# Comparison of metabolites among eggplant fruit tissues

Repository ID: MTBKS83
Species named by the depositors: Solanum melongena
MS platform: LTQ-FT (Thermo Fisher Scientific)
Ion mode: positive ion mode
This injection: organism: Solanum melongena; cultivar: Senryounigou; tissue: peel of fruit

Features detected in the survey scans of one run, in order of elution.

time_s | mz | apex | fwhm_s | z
1871 | 610.310 | 5.4e2 | 24 | -
1874 | 382.030 | 1.4e3 | 30 | -
1874 | 715.575 | 8.1e2 | 95 | -
1874 | 376.058 | 6.8e2 | 29 | -
1877 | 540.612 | 3.7e3 | 26 | -
1877 | 1132.741 | 2.9e3 | 245 | -
1877 | 1118.643 | 1.4e3 | 26 | -
1877 | 470.358 | 1.2e3 | 79 | -
1877 | 1118.857 | 1.0e3 | 23 | -
1877 | 1101.823 | 8.7e2 | 32 | -
1877 | 540.627 | 5.9e2 | 26 | -
1879 | 663.312 | 1.6e3 | 16 | -
1879 | 540.594 | 9.2e2 | 37 | -
1879 | 663.321 | 7.5e2 | 13 | -
1879 | 117.589 | 5.8e2 | 13 | -
1882 | 564.339 | 4.3e3 | 11 | -
1882 | 1124.709 | 2.1e3 | 34 | -
1882 | 380.026 | 9.0e2 | 45 | -
1882 | 1140.706 | 8.3e2 | 32 | -
1882 | 235.190 | 5.1e2 | 24 | -
1885 | 377.041 | 1.8e3 | 54 | -
1885 | 663.272 | 1.1e3 | 34 | 1
1885 | 378.007 | 6.1e2 | 11 | -
1887 | 714.483 | 1.7e3 | 82 | -
1887 | 665.319 | 7.1e2 | 18 | -
1890 | 188.017 | 1.0e3 | 24 | -
1892 | 534.320 | 2.1e3 | 9 | -
1892 | 714.571 | 1.8e3 | 57 | -
1892 | 1139.567 | 1.1e3 | 100 | -
1892 | 405.204 | 8.1e2 | 65 | -
1895 | 134.538 | 4.3e3 | 10 | -
1895 | 644.084 | 1.4e3 | 14 | -
1897 | 982.628 | 3.0e3 | 12 | -
1897 | 877.409 | 2.5e3 | 14 | -
1897 | 646.099 | 2.0e3 | 22 | -
1897 | 1123.774 | 1.6e3 | 29 | -
1897 | 1140.555 | 1.4e3 | 17 | -
1897 | 1123.509 | 1.2e3 | 80 | -
1897 | 810.850 | 1.0e3 | 63 | -
1899 | 268.573 | 4.0e3 | 10 | -
